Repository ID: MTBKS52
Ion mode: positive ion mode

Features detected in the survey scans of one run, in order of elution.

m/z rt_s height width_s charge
676.663 1013 7.0e1 10 -
265.964 1013 7.0e1 11 -
591.561 1013 6.5e1 14 -
702.673 1013 5.5e1 3 -
701.670 1013 3.5e1 4 -
740.695 1013 2.5e1 4 -
447.902 1013 2.2e1 9 -
422.339 1013 2.1e1 8 -
590.553 1014 7.7e1 4 -
512.512 1014 4.6e1 14 -
685.437 1014 3.4e1 3 -
539.151 1014 2.2e1 3 -
304.972 1014 1.6e1 6 -
502.426 1014 1.4e1 6 -
526.533 1014 6.6e1 8 -
556.561 1014 3.3e1 3 -
494.460 1014 3.1e1 5 -
341.266 1014 2.2e1 4 -
551.175 1014 2.0e1 4 -
537.154 1015 6.4e1 5 -
686.649 1015 5.7e1 5 -
657.603 1015 4.8e1 3 -
587.524 1015 4.2e1 7 -
547.498 1015 3.9e1 5 -
550.180 1015 3.6e1 5 -
509.486 1015 3.2e1 5 -
697.626 1015 2.7e1 5 -
136.015 1015 1.6e1 6 -
564.195 1015 1.2e1 3 -
658.611 1015 6.7e1 4 -
553.550 1015 5.8e1 7 -
671.607 1015 4.2e1 11 -
595.584 1016 6.4e1 5 -
623.612 1016 6.3e1 9 -
633.610 1016 5.4e1 6 -
586.529 1016 4.6e1 6 -
698.657 1016 3.9e1 11 -
585.513 1016 3.2e1 7 -
514.509 1016 2.9e1 4 -
443.329 1016 2.6e1 5 -
577.541 1016 5.6e1 12 -
563.522 1016 5.0e1 6 -
670.628 1016 4.1e1 5 -
691.689 1016 3.4e1 6 -
573.507 1016 3.3e1 3 -
511.491 1016 2.5e1 7 -
638.645 1017 7.4e1 14 -
567.555 1017 5.4e1 6 -
694.693 1017 4.1e1 5 -
605.913 1017 1.9e1 5 -
662.654 1017 7.8e1 8 -
526.526 1017 7.4e1 10 -
619.587 1017 7.1e1 17 -
614.554 1017 5.6e1 5 -
628.568 1017 5.5e1 7 -
651.642 1017 5.3e1 3 -
661.620 1017 5.1e1 4 -
659.603 1017 5.1e1 10 -
680.688 1017 4.5e1 3 -
685.646 1017 3.9e1 4 -
712.659 1017 3.7e1 11 -
523.500 1017 3.5e1 7 -
535.488 1017 3.2e1 6 -
701.645 1017 3.2e1 4 -
644.606 1018 7.7e1 4 -
579.557 1018 6.8e1 3 -
623.624 1018 5.6e1 3 -
656.606 1018 5.6e1 4 -
584.595 1018 3.6e1 4 -
742.709 1018 3.0e1 5 -
673.896 1018 1.4e1 4 -
689.657 1018 5.0e1 8 -
687.626 1018 4.4e1 4 -
629.555 1018 3.7e1 5 -
679.578 1018 2.4e1 4 -
103.959 1018 2.0e1 5 -
450.402 1018 1.7e1 5 -
586.521 1019 4.3e1 3 -
391.284 1019 3.6e1 3 -
506.459 1019 3.2e1 6 -
729.693 1019 2.7e1 4 -
143.069 1019 2.4e1 5 -
509.476 1019 2.4e1 5 -
508.485 1019 4.7e1 5 -
557.469 1019 2.7e1 4 -
457.328 1019 1.8e1 4 -
707.172 1020 5.7e1 4 -
559.489 1020 3.3e1 13 -
727.685 1020 1.8e1 6 -
488.406 1020 1.8e1 3 -
697.653 1020 6.1e1 4 -
507.458 1020 2.6e1 6 -
468.446 1020 1.6e1 3 -
583.878 1021 1.5e1 6 -
687.437 1021 1.3e1 3 -
338.781 1021 5.5e1 2 -
136.021 1021 1.7e1 10 -
698.659 1022 5.6e1 4 -
508.474 1022 4.8e1 6 -
685.435 1022 4.4e1 5 -
107.968 1022 1.9e1 3 -
613.549 1022 3.8e1 3 -
411.348 1022 2.0e1 4 -
567.568 1023 5.2e1 4 -
586.533 1023 4.7e1 5 -
741.692 1023 2.1e1 4 -
633.604 1023 7.6e1 6 -
512.510 1023 6.2e1 9 -
670.621 1023 5.4e1 15 -
597.615 1023 5.4e1 3 -
498.492 1023 4.2e1 4 -
663.457 1023 2.9e1 5 -
681.596 1023 2.6e1 4 -
672.633 1024 7.5e1 24 -
589.541 1024 6.4e1 22 -
560.518 1024 6.0e1 5 -
627.556 1024 5.3e1 3 -
566.882 1024 5.3e1 15 -
573.495 1024 4.1e1 3 -
712.648 1024 3.7e1 5 -
519.462 1024 2.7e1 4 -
441.324 1024 2.1e1 5 -
115.086 1024 6.7e1 65 -
702.670 1024 5.7e1 5 -
714.684 1024 5.6e1 6 -
494.467 1024 3.5e1 3 -
470.467 1024 2.0e1 3 -
407.334 1024 1.9e1 14 -
645.593 1025 7.5e1 10 -
655.587 1025 5.6e1 4 -
639.653 1025 5.3e1 5 -
669.609 1025 4.4e1 4 -
731.686 1025 3.4e1 8 -
528.547 1025 3.3e1 7 -
492.444 1025 3.2e1 5 -
639.532 1025 2.9e1 5 -
527.541 1025 2.9e1 5 -
870.755 1025 2.5e1 8 -
341.264 1025 2.4e1 5 -
601.533 1025 5.5e1 21 -
542.557 1025 4.1e1 6 -
525.519 1025 3.7e1 8 -
531.390 1025 3.5e1 2 -
724.660 1025 3.1e1 6 -
129.986 1025 3.0e1 7 -
782.725 1025 1.8e1 5 -
637.622 1026 7.6e1 2 -
702.855 1026 5.7e1 14 -
726.683 1026 4.4e1 8 -
750.760 1026 3.2e1 12 -
103.956 1026 3.0e1 30 -
313.232 1026 2.3e1 3 -
186.145 1026 2.0e1 7 -
575.517 1026 6.1e1 5 -
700.661 1026 5.5e1 6 -
520.481 1026 5.4e1 6 -
539.533 1026 5.3e1 5 -
561.511 1026 5.3e1 11 -
496.483 1026 4.6e1 5 -
506.466 1026 4.5e1 6 -
523.498 1026 3.6e1 6 -
744.734 1026 2.9e1 4 -
516.455 1026 2.8e1 7 -
186.151 1026 1.7e1 4 -
102.125 1026 1.7e1 7 -
692.695 1027 7.5e1 16 -
581.575 1027 7.2e1 3 -
691.657 1027 5.9e1 3 -
641.570 1027 5.3e1 9 -
532.477 1027 5.2e1 6 -
511.503 1027 3.2e1 3 -
800.785 1027 2.3e1 5 -
631.586 1027 7.8e1 18 -
591.556 1027 7.5e1 14 -
614.561 1027 6.5e1 8 -
657.605 1027 6.1e1 8 -
619.442 1027 4.7e1 5 -
627.562 1027 4.7e1 5 -
509.482 1027 3.5e1 6 -
752.710 1027 2.7e1 5 -
468.446 1027 2.6e1 9 -
534.491 1028 7.7e1 9 1
546.495 1028 6.1e1 16 -
549.504 1028 5.1e1 3 -
521.476 1028 4.3e1 17 -
518.470 1028 3.7e1 8 -
753.679 1028 2.7e1 3 -
522.496 1028 7.2e1 60 -
572.515 1028 6.1e1 5 -
716.698 1028 5.7e1 16 -
625.639 1028 5.7e1 10 -
601.546 1028 5.4e1 8 -
838.834 1028 3.6e1 4 -
545.482 1028 3.2e1 5 -
505.444 1028 2.6e1 3 -
774.763 1028 2.5e1 5 -
103.953 1028 2.0e1 7 -
485.376 1028 1.6e1 4 -
553.548 1029 6.8e1 19 -
716.683 1029 6.8e1 6 -
560.508 1029 6.7e1 19 -
556.576 1029 6.5e1 13 -
748.750 1029 3.6e1 12 -
480.444 1029 3.6e1 6 -
704.693 1029 6.9e1 4 -
657.594 1029 6.5e1 5 -
575.530 1029 5.2e1 6 -
157.084 1029 4.4e1 6 -
653.669 1029 3.5e1 4 -
401.932 1029 3.4e1 8 -
758.736 1029 2.9e1 4 -
598.824 1029 1.7e1 5 -
577.544 1030 7.7e1 4 -
567.555 1030 7.4e1 4 -
665.659 1030 6.9e1 9 -
700.650 1030 6.3e1 6 -
684.635 1030 6.2e1 6 -
586.539 1030 5.7e1 7 -
146.980 1030 4.8e1 58 -
469.926 1030 4.6e1 5 -
494.471 1030 3.8e1 15 -
870.766 1030 3.1e1 4 -
466.423 1030 2.5e1 2 -
105.956 1030 1.5e1 4 -
721.525 1030 1.4e1 4 -
656.602 1030 7.4e1 19 -
659.618 1030 7.2e1 8 -
615.555 1030 5.9e1 7 -
687.654 1030 5.3e1 9 -
701.659 1030 4.7e1 14 -
447.898 1030 2.4e1 6 -
326.874 1030 2.1e1 4 -
651.647 1031 7.4e1 20 -
603.558 1031 6.6e1 4 -
702.856 1031 5.3e1 4 -
528.531 1031 3.8e1 9 -
760.758 1031 3.7e1 7 -
585.615 1031 2.1e1 7 -
563.529 1031 5.9e1 3 -
561.511 1031 5.4e1 6 -
508.481 1031 5.4e1 13 -
726.681 1031 4.4e1 10 -
401.942 1031 3.1e1 8 -
391.285 1031 2.3e1 6 -
600.538 1032 6.9e1 12 -
510.503 1032 6.7e1 5 -
586.527 1032 6.3e1 11 -
746.738 1032 4.7e1 10 -
694.709 1032 4.4e1 4 -
641.558 1032 4.4e1 7 -
627.550 1032 4.1e1 5 -
713.660 1032 3.5e1 7 -
906.806 1032 3.3e1 9 -
753.669 1032 2.1e1 5 -
803.792 1032 1.9e1 4 -
493.453 1032 1.6e1 3 -
617.570 1033 7.7e1 23 -
520.477 1033 6.2e1 6 -
522.504 1033 5.7e1 6 -
570.590 1033 5.4e1 13 -
572.506 1033 5.4e1 3 -
406.336 1033 4.8e1 4 -
496.483 1033 4.6e1 5 1
523.487 1033 4.6e1 3 -
587.530 1033 4.5e1 4 -
559.490 1033 4.3e1 8 -
503.427 1033 2.4e1 5 -
702.682 1033 6.9e1 6 -
566.886 1033 6.8e1 14 -
714.677 1033 5.2e1 3 -
744.720 1033 3.9e1 6 -
129.988 1033 3.4e1 3 -
541.546 1033 3.2e1 4 -
341.264 1033 1.8e1 5 -
543.568 1033 1.8e1 12 -
598.619 1034 4.4e1 8 -
525.511 1034 4.2e1 5 -
480.452 1034 3.2e1 2 -
519.462 1034 2.3e1 3 -
547.492 1034 5.0e1 7 -
487.367 1034 5.0e1 3 -
484.477 1034 3.9e1 6 -
584.498 1034 3.1e1 5 -
902.717 1034 1.5e1 4 -
643.581 1035 6.5e1 12 -
399.323 1035 5.4e1 3 -
157.080 1035 4.3e1 7 -
729.684 1035 3.7e1 9 -
498.498 1035 4.7e1 9 -
1084.782 1035 4.5e1 6 -
530.467 1035 3.4e1 4 -
727.695 1035 2.3e1 4 -
855.817 1035 1.3e1 9 -
675.647 1036 6.9e1 14 -
701.417 1036 6.3e1 6 -
687.641 1036 5.8e1 7 -
1348.896 1036 5.4e1 4 -
697.644 1036 4.5e1 5 -
523.498 1036 3.7e1 3 -
504.436 1036 2.4e1 4 -
513.517 1036 2.4e1 8 -
509.475 1036 2.3e1 3 -
614.550 1036 7.5e1 9 -
753.415 1036 6.9e1 3 -
629.563 1036 6.7e1 17 -
589.535 1036 6.5e1 7 -
422.337 1036 6.4e1 5 -
532.474 1036 5.4e1 4 -
698.639 1036 5.3e1 7 -
1347.870 1036 4.9e1 4 -
720.728 1036 4.9e1 7 -
506.469 1036 4.1e1 5 -
102.090 1036 1.7e1 3 -
678.685 1037 7.3e1 4 -
645.595 1037 6.9e1 4 -
657.603 1037 5.6e1 16 -
615.548 1037 5.5e1 8 -
570.482 1037 4.2e1 5 -
673.882 1037 3.0e1 6 -
491.422 1037 1.9e1 7 -
454.429 1037 1.6e1 3 -
686.660 1037 6.9e1 5 -
561.501 1037 5.5e1 14 -
777.529 1037 4.6e1 4 -
521.483 1037 3.2e1 5 -
545.471 1037 2.9e1 6 -
313.234 1037 2.2e1 4 -
481.442 1037 1.5e1 5 -
659.615 1038 7.3e1 4 -
628.571 1038 6.8e1 2 -
700.665 1038 6.0e1 7 -
730.707 1038 5.0e1 4 -
443.330 1038 4.5e1 19 -
612.527 1038 3.9e1 3 -
732.496 1038 2.7e1 3 -
487.355 1038 5.0e1 4 -
802.787 1038 3.9e1 5 -
738.700 1038 3.4e1 4 -
355.278 1038 2.6e1 3 -
423.335 1038 2.4e1 4 -
559.485 1039 4.1e1 5 -
393.300 1039 3.3e1 10 -
741.702 1039 1.7e1 4 -
663.660 1039 6.0e1 4 -
708.724 1039 4.3e1 5 -
599.514 1039 4.2e1 4 -
498.490 1039 3.7e1 3 -
667.694 1039 3.4e1 4 -
493.438 1039 2.8e1 7 -
583.875 1039 1.5e1 7 -
553.539 1040 7.0e1 5 -
399.317 1040 5.8e1 5 -
802.772 1040 4.3e1 4 -
717.697 1040 3.4e1 7 -
401.941 1040 3.3e1 5 -
498.899 1040 7.1e1 25 -
691.670 1040 6.5e1 3 -
677.670 1040 6.5e1 4 -
551.528 1040 5.3e1 8 -
671.607 1040 4.8e1 7 -
713.647 1040 3.3e1 5 -
544.487 1040 3.2e1 4 -
684.187 1040 2.8e1 4 -
414.262 1040 1.9e1 3 -
645.602 1041 6.8e1 6 -
512.515 1041 6.1e1 28 -
575.527 1041 5.6e1 6 -
639.664 1041 3.6e1 4 -
670.614 1041 6.5e1 14 -
563.527 1041 6.3e1 15 -
702.869 1041 5.8e1 7 -
641.594 1041 4.8e1 3 -
484.478 1041 3.7e1 6 -
542.564 1041 3.2e1 5 -
514.535 1041 2.9e1 6 -
537.513 1042 5.8e1 17 -
679.673 1042 5.5e1 4 -
586.521 1042 5.5e1 8 -
838.827 1042 4.9e1 12 -
406.329 1042 4.0e1 12 -
653.686 1042 2.8e1 5 -
743.712 1042 2.3e1 5 -
659.613 1042 7.4e1 14 -
569.573 1042 5.4e1 11 -
705.676 1042 4.6e1 7 -
699.653 1042 4.0e1 2 -
507.457 1042 3.4e1 6 -
938.748 1042 2.6e1 5 -
755.681 1042 1.9e1 6 -
526.529 1043 7.7e1 14 -
706.683 1043 7.1e1 4 -
577.542 1043 7.1e1 9 -
510.493 1043 6.8e1 18 -
668.617 1043 6.2e1 5 -
689.644 1043 5.4e1 4 -
691.682 1043 4.8e1 8 -
129.986 1043 3.9e1 8 -
870.769 1043 3.8e1 7 -
338.345 1043 3.3e1 4 -
709.710 1043 3.3e1 4 -
